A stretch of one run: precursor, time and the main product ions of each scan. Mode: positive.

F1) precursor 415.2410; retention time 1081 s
peak_mz	67.054	69.069	73.064	81.069	97.066	109.101	110.105	115.076	173.064	175.077	179.070	191.072	193.086	194.088	199.112	201.090	203.069	203.105	205.087	217.087	218.091	219.100	227.104	227.178	231.101	232.106	241.125	245.116	255.174	273.178	283.167	301.178	302.184	303.186	319.187	415.246
Rel. Int.	215	299	48	105	278	802	49	218	56	152	47	89	999	135	62	58	57	93	115	290	97	89	112	59	371	53	51	110	49	52	96	827	200	45	78	351

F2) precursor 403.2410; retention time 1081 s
peak_mz	67.054	69.069	81.070	85.064	95.085	103.076	109.102	110.102	147.080	173.057	175.077	185.094	191.069	191.117	193.086	194.086	203.070	203.106	205.086	215.107	217.086	218.092	219.103	227.109	227.179	231.103	232.105	245.116	273.182	283.170	301.180	302.185	319.194
Rel. Int.	155	41	57	248	42	114	551	59	41	73	93	57	125	48	999	130	52	137	98	63	249	55	50	61	60	273	44	130	56	58	528	122	109

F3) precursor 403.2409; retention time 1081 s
peak_mz	67.054	69.070	81.068	85.065	95.086	103.075	109.101	110.105	145.065	147.079	173.058	175.076	185.096	189.126	191.069	193.085	194.091	201.092	203.110	205.084	215.107	217.086	218.092	219.098	227.107	227.186	231.101	241.124	245.118	273.179	283.166	301.180	302.183	317.172	319.188	320.190
Rel. Int.	182	45	64	260	52	165	785	85	47	56	83	127	72	45	169	999	134	74	76	112	40	270	90	92	79	44	265	48	98	40	92	675	185	48	140	44

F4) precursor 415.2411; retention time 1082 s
peak_mz	67.054	69.070	81.071	83.086	95.084	97.065	109.101	110.103	115.075	173.058	175.075	177.086	179.073	185.093	191.070	193.086	194.089	199.114	201.089	203.105	205.086	217.086	218.090	219.102	227.107	231.101	232.107	233.118	245.120	255.173	273.183	283.171	301.179	302.182	303.188	319.187
Rel. Int.	178	315	56	47	47	215	680	78	228	67	135	43	58	75	129	999	120	54	61	101	99	348	117	86	69	363	56	54	99	41	65	79	770	182	44	68

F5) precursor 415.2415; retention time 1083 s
peak_mz	67.054	69.070	81.069	83.085	97.065	109.101	110.104	115.075	145.063	147.080	173.060	175.074	185.097	191.070	193.086	194.090	199.111	201.090	203.105	205.086	215.107	217.086	218.092	219.101	227.106	231.101	232.106	233.119	241.120	245.119	273.183	283.170	301.180	302.184	319.192	415.248
Rel. Int.	200	309	70	55	201	747	82	289	56	57	93	111	46	138	999	124	46	50	108	122	50	316	98	69	98	319	51	47	55	140	51	95	852	136	101	323

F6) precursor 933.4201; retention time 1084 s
peak_mz	321.202	329.176	347.189	348.211	365.197	507.199	508.249	509.256	570.702	837.398	838.375	855.384	856.415	889.430	897.415	898.400	899.378	899.463	913.383	914.425	915.420	915.824	916.423	917.439	917.524	918.389	918.455	933.419
Rel. Int.	72	62	92	68	64	97	65	93	53	77	94	128	69	63	721	549	113	70	68	69	999	54	669	141	74	78	60	74

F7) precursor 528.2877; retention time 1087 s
peak_mz	105.030	109.099	193.088	231.129	245.112	301.179	302.179	319.186	386.215	451.248	452.250	452.317	453.250	510.196
Rel. Int.	80	95	135	55	60	122	73	58	54	999	440	80	102	58

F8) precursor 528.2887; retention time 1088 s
peak_mz	105.033	109.104	157.131	193.090	217.111	301.190	302.193	321.118	451.247	451.546	452.259	453.266	463.316	493.271	494.199	495.242	509.209	510.066
Rel. Int.	57	179	77	91	80	147	86	55	999	57	298	148	63	82	56	67	56	65

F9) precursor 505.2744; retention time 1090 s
peak_mz	69.069	97.067	97.099	109.102	115.074	116.080	177.090	203.071	205.085	207.065	221.080	222.086	235.097	235.139	243.105	243.136	247.098	249.101	257.121	271.164	275.141	287.198	299.129	311.184	313.180	314.178	315.183	329.185	331.189	332.190	373.201	374.200	391.214	392.218	427.246	428.256
Rel. Int.	151	245	47	63	348	44	44	161	46	156	785	163	73	42	64	53	48	48	117	96	61	96	63	55	999	223	55	51	473	95	268	182	175	75	182	66

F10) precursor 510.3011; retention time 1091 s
peak_mz	85.065	103.076	109.097	193.042	203.071	207.066	219.071	221.083	222.084	225.121	229.118	245.118	247.103	257.116	271.159	301.177	313.180	314.182	331.190	332.195	332.254	373.193	373.307	374.199	391.210	391.302	392.224	393.212	415.247	416.263	433.262	451.252	475.277	476.271	477.936	493.306
Rel. Int.	210	57	79	58	125	95	58	869	153	66	72	60	82	139	54	87	817	238	999	245	54	604	85	215	359	57	108	85	844	253	105	122	375	100	66	108

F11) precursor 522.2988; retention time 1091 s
peak_mz	69.069	97.066	109.098	115.076	116.078	184.101	203.069	207.063	221.081	222.079	223.089	229.080	234.086	235.086	245.113	257.116	257.169	271.157	275.128	287.202	299.123	313.182	314.180	317.138	331.189	332.193	373.202	374.208	375.202	391.210	392.209	409.230	427.247	428.245	428.351	469.255
Rel. Int.	74	316	49	378	51	55	175	179	999	249	50	51	67	55	59	143	94	81	51	229	72	815	316	119	583	320	423	177	65	294	56	51	352	105	56	60

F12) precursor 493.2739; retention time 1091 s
peak_mz	85.065	103.074	109.104	189.050	203.070	205.088	207.065	219.066	221.081	222.085	229.089	231.099	233.084	235.099	243.098	243.139	247.098	257.119	271.168	275.137	285.188	287.200	295.171	313.180	314.184	331.192	332.195	349.211	373.200	374.205	391.212	392.211	415.251	416.252	433.263	475.269
Rel. Int.	527	60	52	48	192	59	152	79	851	135	53	73	53	52	41	50	115	135	78	60	47	57	63	999	165	691	182	52	320	126	187	48	518	169	45	43

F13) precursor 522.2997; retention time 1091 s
peak_mz	69.070	97.065	109.107	115.074	203.071	207.064	207.111	219.066	221.081	222.084	231.101	231.130	233.079	235.102	243.095	245.114	247.090	257.116	275.126	287.208	288.201	313.182	314.185	315.190	317.134	329.177	331.190	332.193	373.200	374.206	391.215	392.213	427.246	428.259	445.277	487.264
Rel. Int.	132	215	59	426	144	197	42	49	999	183	45	73	41	46	40	41	89	117	41	134	48	781	198	57	45	45	737	143	485	113	229	87	375	87	45	43

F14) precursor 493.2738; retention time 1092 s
peak_mz	85.064	109.101	203.073	205.084	207.068	217.088	219.066	221.080	222.082	229.091	235.094	243.134	247.101	257.115	257.154	271.128	271.170	275.131	285.189	287.206	295.172	313.180	314.184	331.189	332.193	373.202	374.208	391.210	392.213	415.249	416.248	433.256
Rel. Int.	486	51	175	42	137	61	82	963	133	49	66	63	92	142	75	66	41	66	44	55	45	999	236	797	187	414	99	205	60	676	175	92

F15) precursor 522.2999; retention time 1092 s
peak_mz	69.068	97.063	109.101	115.075	189.053	203.069	207.070	219.066	221.082	222.085	231.108	235.101	243.099	247.093	257.115	275.124	285.179	287.198	288.203	313.179	314.183	317.137	331.190	332.194	373.202	374.209	391.210	392.221	427.244	428.277	487.270
Rel. Int.	137	136	88	474	43	160	137	70	999	125	55	53	47	56	133	57	47	173	43	955	216	78	791	235	488	116	344	80	260	67	86

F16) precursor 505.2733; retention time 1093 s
peak_mz	69.069	97.065	109.104	115.075	203.070	207.067	215.104	217.088	221.082	222.084	229.091	231.101	235.094	247.098	257.117	271.166	275.126	287.204	313.180	314.184	331.192	332.193	373.199	374.202	391.209	392.213	427.249
Rel. Int.	73	90	62	398	299	126	41	41	999	106	48	40	69	64	167	59	49	72	987	229	490	94	376	111	207	57	82

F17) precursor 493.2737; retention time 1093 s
peak_mz	85.064	86.066	103.076	109.102	203.069	205.081	207.065	219.067	221.081	222.085	231.099	233.082	235.096	245.115	247.095	249.110	257.118	261.106	271.171	275.125	287.201	295.219	301.178	313.181	314.184	331.191	332.196	349.203	373.203	374.204	391.209	392.208	415.248	416.249	433.260	475.270
Rel. Int.	656	47	62	59	213	55	154	100	951	134	55	47	63	63	89	53	209	53	56	92	63	61	60	999	284	791	214	60	482	161	302	70	831	206	67	57

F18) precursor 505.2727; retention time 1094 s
peak_mz	69.070	97.064	109.100	115.076	189.055	203.070	207.064	219.065	221.081	222.086	231.101	235.095	243.137	247.098	257.117	275.127	287.201	313.181	314.183	331.188	332.196	373.202	374.204	391.211	392.218	427.246
Rel. Int.	104	109	76	392	42	261	139	57	999	118	56	56	42	75	173	52	60	950	237	540	106	437	79	149	53	86

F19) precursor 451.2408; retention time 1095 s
peak_mz	67.054	69.070	81.070	91.051	105.070	106.074	109.101	110.105	131.049	132.046	133.063	143.107	173.058	175.073	179.067	191.069	193.086	194.090	203.102	205.086	214.095	215.101	217.089	217.122	218.090	227.106	227.177	231.101	233.127	245.122	283.166	301.178	302.182	317.164	319.184	451.243
Rel. Int.	93	55	111	45	360	50	495	51	118	59	152	43	46	101	43	90	999	99	63	69	45	51	172	155	43	59	48	286	56	96	75	496	175	44	175	792

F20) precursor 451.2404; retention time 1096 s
peak_mz	67.053	81.069	91.053	105.070	109.101	110.103	121.066	131.049	133.066	173.057	175.074	189.125	191.071	193.086	194.088	199.112	201.093	203.069	203.112	205.085	215.105	217.085	218.090	219.097	227.109	227.179	231.099	232.103	233.118	245.119	255.177	283.173	301.179	302.184	319.190	451.245
Rel. Int.	193	52	73	468	764	44	40	69	148	93	57	57	82	960	129	40	67	47	56	95	68	315	89	51	92	69	311	76	70	129	85	90	874	136	132	999

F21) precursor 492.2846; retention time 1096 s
peak_mz	85.064	97.066	189.047	193.087	203.072	205.082	207.064	217.086	219.065	221.082	222.089	229.118	231.100	245.117	247.089	249.109	257.116	257.159	275.131	285.190	287.201	295.172	301.174	313.178	313.254	314.183	331.189	332.192	373.201	374.196	391.213	392.214	415.250	416.252	433.259	459.246
Rel. Int.	312	55	63	52	146	58	135	48	59	800	49	45	104	49	68	51	145	75	50	45	91	65	206	753	54	120	555	98	328	55	176	54	999	249	68	47

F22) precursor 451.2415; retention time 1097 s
peak_mz	67.054	69.070	81.069	83.085	105.069	106.074	109.101	110.105	131.056	133.065	135.079	175.075	179.072	187.072	191.072	193.085	194.087	203.105	205.087	217.088	218.091	219.101	227.108	227.177	231.102	245.118	255.176	273.181	283.169	284.174	301.180	302.182	319.188	451.248
Rel. Int.	114	49	62	58	474	52	623	88	69	117	42	90	63	48	98	999	116	65	101	244	70	95	72	74	254	94	68	63	111	47	824	199	146	784

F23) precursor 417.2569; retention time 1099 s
peak_mz	69.071	73.065	83.119	97.065	109.100	110.101	115.075	116.079	135.088	147.087	148.083	177.088	179.075	189.081	191.065	193.085	194.092	201.086	205.078	217.085	218.085	231.098	232.112	245.114	246.115	283.179	285.148	285.179	301.177	302.181	303.196	304.197	304.237	320.199	415.249
Rel. Int.	226	43	47	236	383	75	491	89	46	47	43	71	54	57	66	768	113	60	57	145	146	114	47	88	47	64	52	149	182	243	999	169	114	45	51

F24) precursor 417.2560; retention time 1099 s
peak_mz	67.055	69.069	97.065	105.073	109.101	110.101	115.074	116.076	153.054	163.069	173.062	175.074	179.068	191.067	193.086	194.090	201.088	203.112	205.090	217.086	219.099	221.165	233.115	283.182	285.183	301.178	302.191	303.196	304.202
Rel. Int.	72	146	297	52	231	71	621	47	47	59	45	76	48	86	754	106	61	43	79	63	76	43	62	55	67	187	125	999	245

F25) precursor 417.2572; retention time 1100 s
peak_mz	67.054	69.069	97.066	109.100	115.074	116.079	175.074	179.070	193.086	194.089	217.086	218.090	219.096	227.179	231.102	285.184	301.179	302.183	303.194	304.199	415.250	415.307
Rel. Int.	41	128	211	177	484	51	47	43	542	85	76	60	65	62	65	91	134	111	999	295	57	43

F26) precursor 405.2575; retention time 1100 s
peak_mz	67.054	85.064	103.073	109.100	110.106	124.043	139.036	179.071	185.091	192.115	193.086	194.093	205.085	215.092	217.087	219.094	242.153	301.190	301.238	303.195	304.199	320.218
Rel. Int.	68	124	121	135	49	70	50	49	49	50	715	94	52	53	125	66	52	83	53	999	180	52

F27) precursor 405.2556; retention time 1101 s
peak_mz	85.064	103.075	109.102	139.042	149.054	151.076	192.077	193.088	194.087	194.146	203.109	205.086	215.059	218.087	219.100	231.107	245.120	258.204	285.187	301.179	302.185	303.196	304.198	319.184	403.240
Rel. Int.	136	238	132	53	49	52	87	677	63	77	43	121	51	50	43	47	62	60	79	103	53	999	208	67	75

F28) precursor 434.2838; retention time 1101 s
peak_mz	97.065	115.075	193.086	194.090	303.197	304.194
Rel. Int.	105	388	142	76	999	202

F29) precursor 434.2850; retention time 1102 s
peak_mz	69.076	97.061	115.074	193.085	285.178	303.193	304.197
Rel. Int.	43	141	552	302	58	999	218

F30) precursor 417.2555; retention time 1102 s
peak_mz	67.052	69.070	97.064	109.100	115.074	139.038	175.075	179.069	193.085	194.088	217.093	218.089	285.181	301.183	302.182	303.195	304.198	415.244
Rel. Int.	48	170	226	87	450	57	87	49	411	74	77	44	46	112	71	999	239	54

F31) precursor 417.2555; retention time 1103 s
peak_mz	69.069	97.064	109.103	115.075	116.079	193.087	194.090	217.085	218.093	219.097	231.103	285.184	301.175	302.188	303.194	304.200
Rel. Int.	156	128	144	408	42	450	85	86	43	47	71	63	107	77	999	152

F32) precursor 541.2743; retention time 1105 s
peak_mz	91.052	105.071	106.073	131.054	133.059	163.038	177.100	201.087	203.069	207.070	217.090	219.064	221.081	222.083	223.085	243.131	247.099	257.114	271.176	287.200	295.169	307.954	313.176	314.181	331.189	332.197	373.198	374.205	391.215	392.206	463.246	464.243	482.241	523.270	524.277	530.647
Rel. Int.	111	618	78	56	245	121	74	73	135	124	64	61	652	155	59	87	73	164	94	67	71	63	999	152	768	147	663	200	281	68	617	96	119	106	83	63

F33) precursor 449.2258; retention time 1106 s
peak_mz	67.054	81.067	95.087	103.049	105.071	109.104	131.050	132.053	149.059	150.062	173.069	175.071	177.113	183.077	191.074	193.085	194.090	199.069	203.112	205.090	205.108	217.088	218.094	219.100	227.149	231.102	231.156	233.114	245.110	270.085	273.185	301.178	301.275	303.199	319.198	433.238
Rel. Int.	71	63	123	69	247	358	999	177	280	73	93	155	78	99	147	865	86	62	94	66	79	185	130	86	87	220	89	82	67	70	65	914	109	125	72	63

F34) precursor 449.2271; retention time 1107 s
peak_mz	67.054	91.052	103.054	105.070	109.101	131.048	132.052	133.066	149.062	191.068	193.086	194.091	203.103	205.089	213.092	215.106	217.088	219.100	227.116	231.102	245.116	301.179	302.182	303.199	319.189	449.230
Rel. Int.	81	41	65	107	223	999	120	54	49	75	413	46	40	75	73	46	115	89	67	182	64	463	86	43	89	105

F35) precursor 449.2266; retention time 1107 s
peak_mz	67.056	103.052	105.070	109.103	131.050	132.050	149.060	173.061	193.089	203.103	205.082	217.087	218.090	219.094	231.100	283.169	301.181	302.185	449.232
Rel. Int.	82	40	65	140	999	137	93	51	246	41	53	153	62	46	208	44	435	78	122

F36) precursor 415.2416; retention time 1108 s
peak_mz	67.053	69.070	83.087	97.064	109.101	110.103	115.075	153.052	173.059	175.073	179.071	189.085	191.086	193.086	194.088	197.168	199.078	199.119	203.069	205.087	215.107	217.085	218.098	219.103	227.110	231.104	233.113	245.115	255.170	283.167	301.178	302.182	303.194	304.205	319.192	415.247
Rel. Int.	125	87	68	999	349	84	212	51	70	85	79	65	90	493	98	54	63	52	60	98	52	370	57	108	61	240	54	118	56	72	819	127	153	60	82	245

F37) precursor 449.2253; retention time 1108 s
peak_mz	67.055	103.055	105.070	109.102	131.049	132.052	149.059	193.086	217.084	219.099	231.102	301.180	302.188	449.232
Rel. Int.	41	61	52	167	999	128	92	279	154	64	122	384	55	98

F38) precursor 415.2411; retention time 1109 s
peak_mz	67.053	69.069	81.070	95.085	97.065	109.101	110.103	115.076	153.056	163.074	173.063	175.073	189.096	191.069	193.085	194.084	199.108	203.100	205.085	215.103	217.086	217.126	218.093	219.103	227.110	231.102	232.111	233.107	245.117	255.172	283.170	301.181	302.182	303.189	303.240	415.245
Rel. Int.	132	220	59	70	881	549	115	385	57	61	77	144	53	132	884	92	63	73	85	54	261	111	180	85	84	363	106	95	155	81	123	999	191	104	85	252

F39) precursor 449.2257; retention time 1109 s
peak_mz	103.054	109.101	131.049	132.054	149.059	193.087	205.084	217.088	218.090	231.102	245.118	283.164	301.179	302.182	449.232
Rel. Int.	71	161	999	102	107	235	54	135	59	117	56	63	397	72	104

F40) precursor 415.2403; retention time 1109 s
peak_mz	67.053	69.068	81.071	83.086	95.082	97.065	109.101	115.074	116.078	147.075	171.120	173.060	175.075	179.067	191.075	193.085	194.096	199.103	203.107	205.084	217.086	218.091	219.102	227.107	231.101	232.111	241.122	245.116	255.180	259.136	273.186	283.167	301.180	302.184	303.188	319.188
Rel. Int.	159	126	105	87	69	999	557	348	49	55	53	104	91	48	166	889	74	57	65	76	383	138	100	84	383	62	49	131	45	60	51	65	956	265	119	120

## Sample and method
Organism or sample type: Eremophila scaberula
Acquired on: micrOTOF-Q II
Preparation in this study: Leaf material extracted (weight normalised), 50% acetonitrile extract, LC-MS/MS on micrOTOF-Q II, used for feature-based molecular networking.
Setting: southwestern temperate
Material: leaf extract
Phylogenetic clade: h14
Title: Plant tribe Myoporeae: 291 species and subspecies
